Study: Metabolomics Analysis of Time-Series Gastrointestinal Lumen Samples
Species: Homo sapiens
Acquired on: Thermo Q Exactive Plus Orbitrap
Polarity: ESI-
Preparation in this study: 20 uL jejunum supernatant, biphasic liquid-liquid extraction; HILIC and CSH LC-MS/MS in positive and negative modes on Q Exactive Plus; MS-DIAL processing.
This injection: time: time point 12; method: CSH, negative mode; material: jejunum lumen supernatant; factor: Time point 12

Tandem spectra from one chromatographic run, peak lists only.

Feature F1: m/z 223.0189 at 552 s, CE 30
weak (0-5%):
99.0048; 141.0525; 176.9490
strong (25-100%):
141.0154

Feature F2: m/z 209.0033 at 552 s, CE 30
weak (0-5%):
78.9573; 92.0937; 145.1097; 166.9817; 172.9563; 188.8674; 191.0546; 203.7981
medium (5-25%):
141.0155
strong (25-100%):
126.9996

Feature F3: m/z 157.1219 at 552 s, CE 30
weak (0-5%):
84.9755; 89.0228; 113.0947
medium (5-25%):
75.0071; 93.0522; 98.9375
strong (25-100%):
113.9247; 157.1220

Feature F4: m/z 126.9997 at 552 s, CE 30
strong (25-100%):
70.9254; 84.1089; 89.9069; 93.0706; 96.0074; 97.8936; 105.8688; 116.0490

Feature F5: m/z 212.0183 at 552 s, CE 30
medium (5-25%):
134.0266; 136.0419; 156.0110
strong (25-100%):
92.0490; 140.9999; 146.0960; 148.1116

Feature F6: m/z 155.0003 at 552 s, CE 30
medium (5-25%):
73.0276
strong (25-100%):
72.9915

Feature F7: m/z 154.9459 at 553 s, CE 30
weak (0-5%):
103.7247; 125.1912; 125.4790
medium (5-25%):
72.9915
strong (25-100%):
154.9459

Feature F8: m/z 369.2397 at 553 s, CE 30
strong (25-100%):
78.0632; 155.9869; 201.2220; 221.8562; 297.8894; 304.2104

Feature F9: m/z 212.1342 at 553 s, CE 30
medium (5-25%):
134.0265; 136.0419; 156.0110
strong (25-100%):
92.0490; 140.9998; 146.0960; 148.1116

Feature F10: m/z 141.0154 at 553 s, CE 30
strong (25-100%):
73.0665; 76.2959; 102.2691; 110.4326; 122.0652

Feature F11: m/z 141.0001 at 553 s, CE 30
strong (25-100%):
70.0504; 70.9632; 91.9645; 117.0493; 123.8528; 125.0332; 131.8463

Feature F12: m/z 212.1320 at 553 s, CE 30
weak (0-5%):
134.0264
medium (5-25%):
156.0109
strong (25-100%):
92.0490; 136.0423; 141.0000; 146.0960; 148.1116

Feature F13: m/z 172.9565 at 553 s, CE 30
weak (0-5%):
76.9685; 154.9152
medium (5-25%):
172.9565
strong (25-100%):
154.9458

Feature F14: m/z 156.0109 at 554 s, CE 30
weak (0-5%):
78.9717; 79.9794; 81.9522
strong (25-100%):
92.0490; 156.0109

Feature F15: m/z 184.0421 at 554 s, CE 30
weak (0-5%):
94.9790; 182.0272
medium (5-25%):
76.9684; 166.0316
strong (25-100%):
184.0421

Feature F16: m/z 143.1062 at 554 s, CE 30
medium (5-25%):
124.9943
strong (25-100%):
143.1063

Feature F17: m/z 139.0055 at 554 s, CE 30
weak (0-5%):
79.2166; 90.4567; 102.9743
strong (25-100%):
96.9584; 139.0055

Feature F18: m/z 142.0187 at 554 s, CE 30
strong (25-100%):
78.6100

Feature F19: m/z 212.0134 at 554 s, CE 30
medium (5-25%):
136.0420; 156.0109
strong (25-100%):
92.0490; 140.9999; 146.0959; 148.1116

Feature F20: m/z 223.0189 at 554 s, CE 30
weak (0-5%):
99.0051; 141.0523; 201.2224
strong (25-100%):
141.0154

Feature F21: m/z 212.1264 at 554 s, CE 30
weak (0-5%):
134.0262
medium (5-25%):
136.0423; 156.0107
strong (25-100%):
92.0489; 140.9999; 146.0957; 148.1116

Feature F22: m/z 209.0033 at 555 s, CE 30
weak (0-5%):
94.9788; 119.0610; 133.9718; 191.0546
medium (5-25%):
141.0154; 166.9827
strong (25-100%):
126.9997

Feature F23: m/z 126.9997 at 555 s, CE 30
strong (25-100%):
94.2370

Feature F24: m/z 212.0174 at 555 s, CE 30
weak (0-5%):
134.0266
medium (5-25%):
136.0420; 156.0107
strong (25-100%):
92.0490; 141.0000; 146.0959; 148.1116

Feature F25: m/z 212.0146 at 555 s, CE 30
medium (5-25%):
136.0423; 156.0110
strong (25-100%):
92.0490; 140.9999; 146.0959; 148.1116

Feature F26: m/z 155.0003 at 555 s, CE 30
medium (5-25%):
73.0279; 82.9079; 112.1128; 145.0412
strong (25-100%):
72.9917

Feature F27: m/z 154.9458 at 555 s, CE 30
weak (0-5%):
73.0277; 140.1838
medium (5-25%):
72.9914
strong (25-100%):
154.9459

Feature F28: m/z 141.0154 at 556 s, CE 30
strong (25-100%):
72.0218; 72.9250; 77.8822; 80.0688; 88.9137; 90.9873; 100.9061; 124.1228; 130.0634; 135.1602

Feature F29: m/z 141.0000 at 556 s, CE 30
strong (25-100%):
78.2890; 96.9571; 120.1696

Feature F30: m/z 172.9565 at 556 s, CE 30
weak (0-5%):
76.9684; 154.9154; 154.9850
medium (5-25%):
172.9565
strong (25-100%):
154.9458
